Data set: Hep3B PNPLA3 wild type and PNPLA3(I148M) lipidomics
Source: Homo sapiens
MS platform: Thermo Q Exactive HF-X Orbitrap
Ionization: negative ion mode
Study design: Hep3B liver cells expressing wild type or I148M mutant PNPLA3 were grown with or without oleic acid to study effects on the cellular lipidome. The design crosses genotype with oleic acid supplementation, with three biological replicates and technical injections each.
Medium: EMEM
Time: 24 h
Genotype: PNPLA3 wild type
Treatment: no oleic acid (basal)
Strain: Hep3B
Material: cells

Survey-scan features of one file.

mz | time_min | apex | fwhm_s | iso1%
791.6135 | 9.88 | 4.2e4 | 6 | -
869.5330 | 9.90 | 1.1e5 | 19 | -
796.6388 | 9.90 | 4.0e4 | 6 | -
936.5199 | 9.91 | 6.6e4 | 6 | -
333.0956 | 9.91 | 4.1e4 | 4 | -
527.4661 | 9.91 | 3.6e4 | 5 | -
718.4828 | 9.93 | 2.3e5 | 7 | -
754.4646 | 9.93 | 1.3e5 | 27 | 55
850.4861 | 9.93 | 1.1e5 | 11 | 54
664.4776 | 9.93 | 1.0e5 | 8 | -
822.4527 | 9.93 | 6.7e4 | 6 | -
907.5340 | 9.93 | 5.4e4 | 4 | -
232.9863 | 9.93 | 4.8e4 | 11 | -
788.5152 | 9.94 | 8.9e4 | 13 | -
872.4684 | 9.94 | 8.6e4 | 8 | 72
384.9352 | 9.94 | 6.3e4 | 5 | -
660.4611 | 9.94 | 4.8e4 | 5 | -
763.5620 | 9.96 | 2.7e5 | 8 | 59
868.5324 | 9.96 | 1.6e5 | 49 | -
739.5243 | 9.96 | 8.7e4 | 11 | -
676.4923 | 9.97 | 1.4e5 | 10 | 49
780.4805 | 9.97 | 1.2e5 | 7 | 58
713.4598 | 9.97 | 4.6e4 | 4 | -
310.9310 | 9.97 | 4.2e4 | 5 | -
830.4960 | 9.99 | 1.7e5 | 8 | -
898.4831 | 9.99 | 7.9e4 | 6 | -
927.5232 | 9.99 | 5.6e4 | 6 | -
264.9344 | 9.99 | 5.3e4 | 9 | -
215.0921 | 9.99 | 3.8e4 | 9 | -
821.5204 | 10.00 | 1.6e5 | 10 | -
1297.7617 | 10.00 | 8.5e4 | 9 | 78
741.5265 | 10.00 | 6.5e4 | 16 | -
767.5286 | 10.00 | 6.3e4 | 8 | -
730.5479 | 10.02 | 2.2e5 | 8 | 53
529.3900 | 10.02 | 1.0e5 | 7 | -
619.4665 | 10.02 | 6.3e4 | 13 | -
771.5762 | 10.02 | 5.9e4 | 7 | -
684.5045 | 10.02 | 4.9e4 | 5 | -
759.5650 | 10.03 | 1.2e5 | 17 | 64
938.5261 | 10.03 | 8.3e4 | 10 | -
1588.0544 | 10.05 | 7.6e4 | 4 | -
1028.5078 | 10.06 | 1.1e5 | 13 | -
814.5171 | 10.06 | 1.0e5 | 7 | -
1022.4907 | 10.06 | 7.8e4 | 13 | -
206.2659 | 10.06 | 4.0e4 | 11 | -
796.5161 | 10.08 | 3.4e5 | 13 | 45
845.5188 | 10.08 | 3.3e5 | 7 | 66
1604.0907 | 10.08 | 2.6e5 | 9 | 79
766.5273 | 10.08 | 1.3e5 | 13 | -
825.6393 | 10.08 | 1.3e5 | 7 | -
824.9685 | 10.08 | 1.1e5 | 6 | 140
1554.0704 | 10.08 | 7.2e4 | 11 | 77
1072.6794 | 10.08 | 6.3e4 | 9 | -
285.2068 | 10.08 | 4.2e4 | 7 | -
960.5198 | 10.09 | 2.4e5 | 12 | 58
817.6894 | 10.09 | 1.3e5 | 9 | -
724.4942 | 10.09 | 1.2e5 | 9 | -
206.1415 | 10.09 | 9.2e4 | 13 | -
206.1359 | 10.09 | 8.7e4 | 14 | -
1109.6966 | 10.09 | 8.4e4 | 9 | -
818.6764 | 10.09 | 6.4e4 | 10 | -
878.5778 | 10.09 | 4.1e4 | 8 | -
1136.6553 | 10.10 | 2.7e5 | 8 | 55
954.5019 | 10.10 | 2.0e5 | 10 | 53
825.4570 | 10.10 | 1.5e5 | 7 | -
1848.2129 | 10.10 | 1.2e5 | 8 | 91
1580.0832 | 10.10 | 5.2e4 | 11 | -
243.1600 | 10.10 | 4.1e4 | 11 | -
397.3685 | 10.12 | 1.4e5 | 46 | -
1631.1094 | 10.12 | 1.2e5 | 10 | -
660.4622 | 10.12 | 5.9e4 | 6 | -
1063.6936 | 10.12 | 4.8e4 | 8 | -
206.3874 | 10.12 | 4.7e4 | 9 | -
725.4978 | 10.14 | 6.3e4 | 4 | -
919.5509 | 10.15 | 1.6e5 | 15 | -
830.5215 | 10.15 | 1.5e5 | 5 | -
313.2385 | 10.15 | 7.8e4 | 39 | -
233.9304 | 10.15 | 7.2e4 | 10 | -
703.5111 | 10.15 | 7.0e4 | 16 | -
795.5191 | 10.16 | 2.7e5 | 10 | -
1516.0382 | 10.16 | 1.8e5 | 7 | 118
1630.1054 | 10.18 | 9.8e4 | 11 | -
841.6292 | 10.18 | 6.2e4 | 5 | -
824.9637 | 10.18 | 5.9e4 | 6 | -
921.5512 | 10.19 | 1.1e5 | 4 | -
474.2863 | 10.19 | 6.3e4 | 9 | -
440.4193 | 10.19 | 6.1e4 | 6 | -
823.5493 | 10.21 | 3.3e5 | 12 | -
918.5485 | 10.21 | 3.0e5 | 13 | -
872.4669 | 10.21 | 1.7e5 | 7 | 57
1542.0576 | 10.21 | 1.5e5 | 13 | -
551.4793 | 10.21 | 6.1e4 | 11 | -
1492.0371 | 10.21 | 5.8e4 | 7 | 104
742.3541 | 10.21 | 5.5e4 | 6 | -
1473.9884 | 10.22 | 9.6e4 | 4 | -
426.4038 | 10.22 | 4.2e4 | 7 | -
866.4502 | 10.24 | 1.5e5 | 7 | -
1500.0050 | 10.24 | 9.8e4 | 7 | -
1518.0500 | 10.24 | 9.5e4 | 12 | -
736.1277 | 10.24 | 8.1e4 | 6 | -
